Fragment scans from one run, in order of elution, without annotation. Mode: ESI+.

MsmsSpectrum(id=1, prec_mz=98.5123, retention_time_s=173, mz_values=[96.008, 87.003], intensity_values=[100, 66])

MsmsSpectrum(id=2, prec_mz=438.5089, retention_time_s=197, mz_values=[160.042, 163.105, 114.054, 125.070, 161.091, 162.056, 333.092, 144.073, 84.043, 377.430, 106.067, 379.712, 409.847, 116.072, 229.122, 90.060, 126.056, 270.097], intensity_values=[100, 53, 36, 30, 29, 25, 24, 21, 19, 19, 18, 17, 17, 17, 17, 16, 16, 16])

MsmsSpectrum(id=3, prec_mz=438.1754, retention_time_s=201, mz_values=[160.041, 161.096, 114.054, 418.738, 106.067, 185.073, 304.978, 163.106, 275.121, 115.055, 253.271, 204.125, 321.391, 174.073, 168.096, 203.086, 84.043, 384.671], intensity_values=[100, 36, 28, 28, 24, 21, 19, 18, 18, 17, 17, 17, 17, 16, 16, 16, 15, 15])

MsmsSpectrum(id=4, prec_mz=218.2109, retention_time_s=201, mz_values=[218.213, 211.068, 172.825, 195.014, 206.899, 208.243, 186.123, 177.005, 208.844, 209.214, 209.782], intensity_values=[100, 15, 12, 12, 12, 11, 9, 8, 8, 7, 7])

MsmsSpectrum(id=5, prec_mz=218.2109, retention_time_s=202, mz_values=[218.211, 123.076, 176.956, 206.130, 175.992, 99.992, 149.013, 195.019], intensity_values=[100, 11, 10, 10, 9, 8, 8, 7])

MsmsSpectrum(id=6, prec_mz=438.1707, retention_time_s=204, mz_values=[160.044, 164.124, 339.227, 143.082, 287.095, 337.109, 350.129, 163.108, 161.093, 125.070, 161.047, 376.140, 87.018, 383.253, 97.048, 145.097, 173.070, 382.840], intensity_values=[100, 18, 16, 16, 16, 16, 15, 15, 14, 13, 13, 12, 12, 12, 12, 12, 11, 11])

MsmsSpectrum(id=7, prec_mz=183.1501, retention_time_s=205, mz_values=[156.138, 159.969, 183.146, 97.969, 141.958, 157.144, 115.058, 162.047, 113.961, 177.977, 154.089, 142.960, 131.974, 162.004], intensity_values=[100, 95, 57, 32, 26, 21, 13, 11, 10, 9, 8, 7, 6, 6])

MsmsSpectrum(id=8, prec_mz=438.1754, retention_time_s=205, mz_values=[160.044, 161.091, 162.049, 114.057, 110.073, 162.077, 106.065, 143.078, 126.056, 182.100, 336.650, 351.156, 393.682, 425.890, 388.442, 80.043, 161.048, 203.110], intensity_values=[100, 33, 30, 29, 26, 24, 24, 20, 19, 18, 18, 17, 17, 15, 15, 14, 14, 14])

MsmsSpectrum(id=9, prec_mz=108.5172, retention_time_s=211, mz_values=[87.005, 86.006, 106.037, 96.008, 99.950], intensity_values=[100, 47, 29, 28, 15])

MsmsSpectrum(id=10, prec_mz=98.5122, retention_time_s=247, mz_values=[87.005, 96.011, 83.000, 95.009, 77.999, 87.978], intensity_values=[100, 47, 13, 12, 9, 8])

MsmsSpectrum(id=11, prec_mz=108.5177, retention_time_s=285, mz_values=[87.000, 97.008, 97.993, 98.016], intensity_values=[100, 100, 90, 65])

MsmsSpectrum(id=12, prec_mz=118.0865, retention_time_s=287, mz_values=[118.086, 114.982], intensity_values=[100, 5])

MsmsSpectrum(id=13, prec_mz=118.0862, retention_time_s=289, mz_values=[118.088, 104.013, 113.040, 107.024, 112.843], intensity_values=[100, 13, 11, 8, 4])

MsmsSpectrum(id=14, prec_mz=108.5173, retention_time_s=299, mz_values=[96.009, 95.008, 86.001], intensity_values=[100, 38, 28])

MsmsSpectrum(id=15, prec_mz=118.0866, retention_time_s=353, mz_values=[118.087, 116.969, 117.067, 118.061, 118.122], intensity_values=[100, 9, 8, 7, 4])

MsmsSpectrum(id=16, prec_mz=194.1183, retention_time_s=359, mz_values=[194.120, 170.973, 188.129, 135.025, 81.070, 171.004, 172.836, 177.947, 170.919], intensity_values=[100, 14, 11, 10, 8, 7, 5, 5, 5])

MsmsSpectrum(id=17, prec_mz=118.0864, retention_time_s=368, mz_values=[118.085, 98.018], intensity_values=[100, 16])

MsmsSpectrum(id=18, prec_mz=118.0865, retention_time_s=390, mz_values=[118.085, 98.020], intensity_values=[100, 16])

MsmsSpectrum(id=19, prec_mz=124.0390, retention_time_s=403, mz_values=[124.038, 99.945], intensity_values=[100, 35])

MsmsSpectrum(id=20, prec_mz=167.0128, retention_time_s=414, mz_values=[84.960, 144.002, 125.985, 120.080, 162.004, 102.973, 151.015, 107.051, 165.072, 159.104], intensity_values=[100, 36, 27, 18, 15, 14, 12, 9, 6, 4])

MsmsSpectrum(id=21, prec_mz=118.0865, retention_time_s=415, mz_values=[118.086, 107.024], intensity_values=[100, 19])

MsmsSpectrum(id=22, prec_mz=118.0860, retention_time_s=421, mz_values=[118.086, 111.033], intensity_values=[100, 11])

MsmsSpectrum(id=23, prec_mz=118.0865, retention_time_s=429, mz_values=[118.086, 80.511], intensity_values=[100, 13])

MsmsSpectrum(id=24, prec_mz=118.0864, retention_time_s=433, mz_values=[118.087, 104.013], intensity_values=[100, 11])

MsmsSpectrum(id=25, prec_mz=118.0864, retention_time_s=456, mz_values=[118.087, 107.023], intensity_values=[100, 7])

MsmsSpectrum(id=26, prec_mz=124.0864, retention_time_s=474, mz_values=[124.086, 113.962], intensity_values=[100, 3])

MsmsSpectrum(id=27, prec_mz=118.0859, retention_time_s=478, mz_values=[118.089, 88.016, 101.057], intensity_values=[100, 12, 11])

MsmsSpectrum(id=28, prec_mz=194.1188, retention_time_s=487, mz_values=[194.120, 135.046, 125.096, 185.103, 184.876, 80.947, 82.027, 131.003, 188.966], intensity_values=[100, 23, 13, 12, 12, 11, 11, 10, 4])

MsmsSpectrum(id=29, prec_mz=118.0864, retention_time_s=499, mz_values=[118.086, 108.004], intensity_values=[100, 12])

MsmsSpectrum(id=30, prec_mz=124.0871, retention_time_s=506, mz_values=[124.087, 78.035], intensity_values=[100, 7])

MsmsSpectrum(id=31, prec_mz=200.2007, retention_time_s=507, mz_values=[200.203, 176.984, 158.960, 178.964, 195.960, 176.922, 166.981, 113.962], intensity_values=[100, 12, 8, 8, 7, 7, 6, 5])

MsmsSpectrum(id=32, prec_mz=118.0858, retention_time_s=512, mz_values=[118.085, 97.993], intensity_values=[100, 8])

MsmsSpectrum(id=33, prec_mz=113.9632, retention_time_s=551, mz_values=[113.963, 90.949, 84.017, 99.007, 111.007, 108.011, 92.948, 109.923], intensity_values=[100, 57, 43, 39, 39, 38, 35, 16])

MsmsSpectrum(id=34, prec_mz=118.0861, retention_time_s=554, mz_values=[118.086, 104.036], intensity_values=[100, 11])

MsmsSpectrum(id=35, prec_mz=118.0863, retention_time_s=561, mz_values=[118.086, 117.071, 116.972, 117.958], intensity_values=[100, 8, 7, 7])

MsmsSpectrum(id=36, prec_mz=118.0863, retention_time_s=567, mz_values=[118.085, 117.075, 116.968], intensity_values=[100, 12, 4])

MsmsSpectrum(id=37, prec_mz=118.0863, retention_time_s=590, mz_values=[118.086, 74.938], intensity_values=[100, 14])

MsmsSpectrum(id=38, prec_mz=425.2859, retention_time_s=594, mz_values=[425.287, 406.490, 162.908, 302.827, 370.253, 290.944, 240.110, 376.816, 400.810, 423.276, 342.815, 260.834, 280.912, 313.047, 340.292], intensity_values=[100, 2, 2, 2, 2, 2, 2, 2, 2, 2, 1, 1, 1, 1, 1])

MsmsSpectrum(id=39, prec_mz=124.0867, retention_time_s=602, mz_values=[124.087, 84.035], intensity_values=[100, 6])

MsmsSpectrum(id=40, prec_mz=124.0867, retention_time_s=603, mz_values=[124.086, 102.990], intensity_values=[100, 5])

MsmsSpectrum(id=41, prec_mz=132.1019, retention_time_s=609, mz_values=[86.097, 132.104, 97.008, 113.962], intensity_values=[100, 88, 11, 6])

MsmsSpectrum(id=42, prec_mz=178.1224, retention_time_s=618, mz_values=[178.125, 119.052, 153.940, 82.066], intensity_values=[100, 30, 13, 9])

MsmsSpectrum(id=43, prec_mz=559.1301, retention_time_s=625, mz_values=[559.132, 225.048, 356.063, 301.059, 373.094, 256.073, 374.101, 307.768, 372.078, 388.862, 484.740, 388.941, 288.003, 226.072, 240.938, 342.778, 448.279, 327.325], intensity_values=[100, 6, 5, 4, 4, 4, 3, 3, 3, 3, 3, 3, 3, 3, 3, 3, 3, 3])

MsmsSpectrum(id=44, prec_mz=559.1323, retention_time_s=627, mz_values=[559.131, 223.065, 373.094, 225.060, 227.041, 375.099, 504.698, 151.137, 184.985, 258.060, 182.892, 477.172, 224.066, 358.090, 301.058, 456.317, 482.186, 163.966], intensity_values=[100, 4, 3, 3, 2, 2, 2, 2, 1, 1, 1, 1, 1, 1, 1, 1, 1, 1])

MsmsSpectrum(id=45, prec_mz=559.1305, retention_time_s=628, mz_values=[559.133, 224.068, 372.107, 225.046, 373.101, 297.091, 225.073, 357.070, 186.085, 192.997, 359.062, 265.843, 215.062, 355.066, 452.691, 292.944, 429.130, 87.043], intensity_values=[100, 5, 3, 3, 3, 2, 2, 2, 2, 2, 2, 2, 1, 1, 1, 1, 1, 1])

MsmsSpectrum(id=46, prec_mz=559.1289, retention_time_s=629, mz_values=[559.131, 356.063, 357.074, 355.073, 373.098, 555.954, 299.271, 186.036, 223.061, 539.866, 391.929, 555.864, 281.146, 364.809, 374.095, 512.833, 372.093, 299.061], intensity_values=[100, 5, 4, 4, 3, 3, 3, 3, 3, 2, 2, 2, 2, 2, 2, 2, 2, 2])

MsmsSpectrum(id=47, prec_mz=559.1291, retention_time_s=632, mz_values=[559.131, 407.716, 384.779, 218.916, 279.959, 456.295, 223.061, 359.082, 503.666, 557.326, 324.993, 227.039, 387.077, 407.965, 199.025, 244.090, 495.112, 514.720], intensity_values=[100, 6, 5, 5, 5, 5, 4, 4, 4, 4, 4, 4, 4, 4, 4, 4, 4, 4])

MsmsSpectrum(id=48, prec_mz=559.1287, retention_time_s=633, mz_values=[559.132, 373.098, 420.883, 185.118, 282.044, 355.064, 224.066, 350.952, 324.006, 463.846, 517.925, 520.892, 556.491, 107.966, 226.045, 313.166, 416.750, 242.850], intensity_values=[100, 5, 4, 4, 4, 4, 4, 4, 4, 4, 4, 3, 3, 3, 3, 3, 3, 3])

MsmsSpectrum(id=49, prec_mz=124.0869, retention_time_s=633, mz_values=[124.086, 97.043], intensity_values=[100, 4])

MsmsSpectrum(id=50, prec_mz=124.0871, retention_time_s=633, mz_values=[124.088, 116.964], intensity_values=[100, 2])

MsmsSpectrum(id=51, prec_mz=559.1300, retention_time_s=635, mz_values=[559.134, 373.096, 301.061, 223.074, 548.495, 184.886, 493.190, 513.913, 304.018, 370.968, 285.014, 523.119, 186.997, 299.052, 384.760, 416.940, 537.180, 299.081], intensity_values=[100, 15, 10, 9, 8, 8, 8, 7, 6, 6, 6, 6, 5, 5, 5, 5, 5, 5])

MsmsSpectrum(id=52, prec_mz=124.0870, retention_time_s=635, mz_values=[124.087, 83.059], intensity_values=[100, 4])

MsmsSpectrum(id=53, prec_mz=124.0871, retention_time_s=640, mz_values=[124.087, 124.039, 123.088], intensity_values=[100, 21, 5])

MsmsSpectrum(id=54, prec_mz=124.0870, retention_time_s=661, mz_values=[124.088, 78.033], intensity_values=[100, 6])

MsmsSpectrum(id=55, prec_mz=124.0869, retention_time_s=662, mz_values=[124.087, 116.969], intensity_values=[100, 5])

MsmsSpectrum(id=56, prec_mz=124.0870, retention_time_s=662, mz_values=[124.087, 83.061], intensity_values=[100, 3])

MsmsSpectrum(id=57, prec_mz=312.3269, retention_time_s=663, mz_values=[312.330, 107.074, 274.098, 293.106, 86.069, 112.066, 225.185, 270.163, 161.128, 175.109, 184.888, 197.046, 270.276, 310.310, 158.005, 202.899], intensity_values=[100, 10, 9, 8, 8, 7, 7, 7, 6, 6, 6, 6, 6, 4, 3, 3])

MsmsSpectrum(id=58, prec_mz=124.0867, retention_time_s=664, mz_values=[124.087, 83.059], intensity_values=[100, 7])

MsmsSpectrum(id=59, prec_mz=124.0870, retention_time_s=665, mz_values=[124.086, 123.094, 124.037, 123.063], intensity_values=[100, 16, 13, 5])

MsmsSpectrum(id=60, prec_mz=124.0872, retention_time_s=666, mz_values=[124.088, 124.040, 123.095], intensity_values=[100, 21, 14])

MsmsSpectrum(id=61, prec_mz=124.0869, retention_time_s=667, mz_values=[124.087, 84.054], intensity_values=[100, 5])

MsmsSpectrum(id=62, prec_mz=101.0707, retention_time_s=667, mz_values=[101.071, 101.510, 101.039, 101.245], intensity_values=[100, 13, 9, 9])

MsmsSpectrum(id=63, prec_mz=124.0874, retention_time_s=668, mz_values=[124.087, 107.061], intensity_values=[100, 3])

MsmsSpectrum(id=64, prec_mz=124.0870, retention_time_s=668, mz_values=[124.086, 123.056, 123.091, 123.079, 124.039, 123.998], intensity_values=[100, 12, 11, 10, 9, 4])

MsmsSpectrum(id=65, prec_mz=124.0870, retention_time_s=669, mz_values=[124.087, 115.962], intensity_values=[100, 4])

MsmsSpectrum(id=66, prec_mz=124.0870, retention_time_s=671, mz_values=[124.086, 124.040, 123.093, 123.925], intensity_values=[100, 38, 29, 4])

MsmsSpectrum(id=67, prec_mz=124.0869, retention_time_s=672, mz_values=[124.087, 91.000], intensity_values=[100, 6])

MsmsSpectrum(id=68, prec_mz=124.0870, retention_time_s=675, mz_values=[124.087, 124.038, 123.092, 123.960], intensity_values=[100, 16, 16, 3])

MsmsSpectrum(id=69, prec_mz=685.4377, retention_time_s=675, mz_values=[685.443, 218.925, 152.123, 284.807, 528.115, 184.885, 286.152, 294.897, 237.012, 346.058, 415.784, 682.536, 280.264, 378.971, 502.615, 549.897, 640.090, 466.233], intensity_values=[100, 9, 8, 7, 7, 7, 7, 6, 6, 6, 6, 6, 6, 6, 6, 6, 6, 5])

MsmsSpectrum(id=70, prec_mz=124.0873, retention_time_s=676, mz_values=[124.086, 123.091, 124.042, 124.121], intensity_values=[100, 21, 17, 2])

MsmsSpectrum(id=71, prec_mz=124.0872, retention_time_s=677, mz_values=[124.088, 83.063], intensity_values=[100, 5])

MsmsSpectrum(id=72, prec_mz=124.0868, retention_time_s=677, mz_values=[124.087, 96.043], intensity_values=[100, 4])

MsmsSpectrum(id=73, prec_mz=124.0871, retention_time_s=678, mz_values=[124.087, 115.959], intensity_values=[100, 4])

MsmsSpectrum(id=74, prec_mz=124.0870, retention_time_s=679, mz_values=[124.087, 123.090, 124.054, 124.034], intensity_values=[100, 23, 5, 5])

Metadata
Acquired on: maXis
Study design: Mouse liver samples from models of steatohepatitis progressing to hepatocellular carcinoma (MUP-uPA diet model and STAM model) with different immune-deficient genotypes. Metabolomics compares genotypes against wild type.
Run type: blank
Data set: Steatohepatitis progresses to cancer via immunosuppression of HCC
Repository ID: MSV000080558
